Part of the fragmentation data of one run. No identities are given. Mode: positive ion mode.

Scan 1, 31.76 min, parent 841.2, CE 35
{"mz": [287.1,433.1,710.8,711.6,765.0,768.1,818.9,821.0,823.9,825.0,830.2], "intensity": [94,100,5,4,8,6,5,4,4,3,3]}

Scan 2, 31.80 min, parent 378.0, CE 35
{"mz": [308.0,309.0,309.9,310.9], "intensity": [4,15,100,14]}

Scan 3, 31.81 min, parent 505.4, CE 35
{"mz": [271.2,325.0,344.9,431.4,457.2,459.1,460.1,461.3,463.2,465.0,469.1,486.2,487.1,495.3], "intensity": [76,11,22,10,12,100,24,12,10,13,9,23,31,9]}

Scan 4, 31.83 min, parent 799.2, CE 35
{"mz": [287.2,433.0,553.7,652.9,776.2], "intensity": [87,100,5,7,3]}

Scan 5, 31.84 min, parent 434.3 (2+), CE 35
{"mz": [203.2,287.1,288.1,297.7,333.3,375.9,381.3,389.5,390.4,594.4,665.4,666.4,667.4,778.4], "intensity": [7,25,5,5,39,16,6,100,38,8,85,26,7,5]}

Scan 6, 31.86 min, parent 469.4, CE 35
{"mz": [235.2,307.1,397.0,452.1,453.1], "intensity": [6,3,4,100,28]}

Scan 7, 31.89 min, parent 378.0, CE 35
{"mz": [308.1,309.2,310.0,311.0], "intensity": [6,24,100,14]}

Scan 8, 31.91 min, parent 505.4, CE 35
{"mz": [271.2,430.9,432.2,433.1,437.9,459.1,460.3,461.3,465.0,472.5,486.1,487.1,488.0,489.5], "intensity": [83,11,8,10,12,100,19,11,15,8,15,20,18,12]}

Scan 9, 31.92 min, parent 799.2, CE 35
{"mz": [287.2,433.0], "intensity": [92,100]}

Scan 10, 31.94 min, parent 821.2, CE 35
{"mz": [389.2,675.2,676.1], "intensity": [18,100,30]}

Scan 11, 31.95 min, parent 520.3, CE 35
{"mz": [503.2,504.2], "intensity": [100,20]}

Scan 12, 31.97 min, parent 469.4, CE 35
{"mz": [235.2,297.1,307.1,397.3,425.0,427.3,428.0,429.0,451.2,452.1,453.3], "intensity": [12,4,5,6,9,4,3,5,18,100,25]}

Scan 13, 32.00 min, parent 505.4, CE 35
{"mz": [271.3,343.1,359.3,416.2,418.5,455.7,458.5,459.2,460.2,469.1,483.8,486.1,487.1,488.2], "intensity": [100,13,24,9,37,11,8,82,23,8,10,16,16,12]}

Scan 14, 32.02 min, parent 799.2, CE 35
{"mz": [287.1,433.0,595.0], "intensity": [89,100,4]}

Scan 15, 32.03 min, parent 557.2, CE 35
{"mz": [378.0,462.4,471.5,503.2,539.4,540.0,541.2], "intensity": [100,10,10,4,8,86,5]}

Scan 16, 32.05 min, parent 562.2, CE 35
{"mz": [282.1,400.1,401.1,446.2,447.3,465.6,474.6,475.5,476.4,512.1,512.8,513.4,533.4,544.3], "intensity": [12,100,19,48,12,4,49,26,6,5,4,4,4,4]}

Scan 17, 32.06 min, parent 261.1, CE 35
{"mz": [98.0,99.0,144.0,186.1,204.2,214.1,215.2,218.9,220.1,242.0,243.1,244.2,245.8,261.2], "intensity": [100,14,11,11,23,9,16,28,11,39,26,11,9,71]}

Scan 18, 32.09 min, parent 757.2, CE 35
{"mz": [287.1,288.1,433.0,434.1,449.0,594.9,595.9], "intensity": [89,5,100,6,6,63,4]}

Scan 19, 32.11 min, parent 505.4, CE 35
{"mz": [257.2,271.2,359.3,418.5,455.5,457.6,459.2,460.3,461.4,469.2,486.1,487.2,488.3,495.7], "intensity": [30,73,39,22,14,11,100,19,16,11,38,19,15,15]}

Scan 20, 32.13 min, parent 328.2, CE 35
{"mz": [133.2,177.1,250.9,283.2,284.1], "intensity": [4,3,5,100,14]}

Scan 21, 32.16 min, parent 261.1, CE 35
{"mz": [98.1,140.2,144.0,162.2,215.1,217.3,219.0,220.1,221.1,239.7,242.1,243.1,244.2,261.2], "intensity": [100,8,8,9,16,8,25,10,14,6,36,25,21,63]}

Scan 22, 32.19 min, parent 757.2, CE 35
{"mz": [287.1,288.1,433.0,434.0,449.1,595.0,596.0], "intensity": [87,5,100,8,6,60,4]}

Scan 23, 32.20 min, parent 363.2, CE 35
{"mz": [296.2,331.1,345.1], "intensity": [15,8,100]}

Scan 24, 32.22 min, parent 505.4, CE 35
{"mz": [271.3,359.2,377.1,407.3,413.8,434.8,457.8,459.1,460.3,462.9,486.1,487.1,488.3,489.8], "intensity": [100,48,5,9,6,9,5,52,11,9,13,21,10,7]}

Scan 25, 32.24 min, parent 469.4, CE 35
{"mz": [235.2,293.1,297.2,307.1,339.0,423.0,424.1,425.1,433.1,448.6,451.1,452.1,453.1,460.3], "intensity": [54,19,18,92,20,20,22,61,27,46,34,100,46,26]}

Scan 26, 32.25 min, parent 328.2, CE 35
{"mz": [133.1,177.1,250.9,283.1,284.1], "intensity": [4,3,5,100,16]}

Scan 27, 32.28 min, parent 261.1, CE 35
{"mz": [98.0,99.2,140.1,204.3,215.1,220.0,221.0,237.6,240.3,241.0,242.1,243.1,244.1,261.0], "intensity": [100,9,10,12,9,11,11,8,8,14,30,11,8,73]}

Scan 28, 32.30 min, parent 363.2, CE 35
{"mz": [296.1,296.9,331.1,345.1], "intensity": [16,4,6,100]}

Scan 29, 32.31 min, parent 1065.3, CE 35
{"mz": [339.0,433.0,453.1,470.9,615.1,632.8,820.6,863.5,864.6,949.5,994.6,995.6,1038.7,1047.1], "intensity": [13,73,27,16,33,23,13,17,36,72,15,100,88,16]}

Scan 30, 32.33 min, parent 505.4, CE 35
{"mz": [271.3,349.2,359.2,377.1,418.4,455.2,458.6,459.3,460.2,480.9,486.0,487.0,488.0,495.5], "intensity": [66,8,100,10,9,8,16,56,10,8,14,19,24,9]}

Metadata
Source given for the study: Lotus japonicus
Mass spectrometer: LTQ-FT (Thermo Fisher Scientific)
Run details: tissue: leaf; ecotype: MG-20; organism: Lotus japonicus
Project: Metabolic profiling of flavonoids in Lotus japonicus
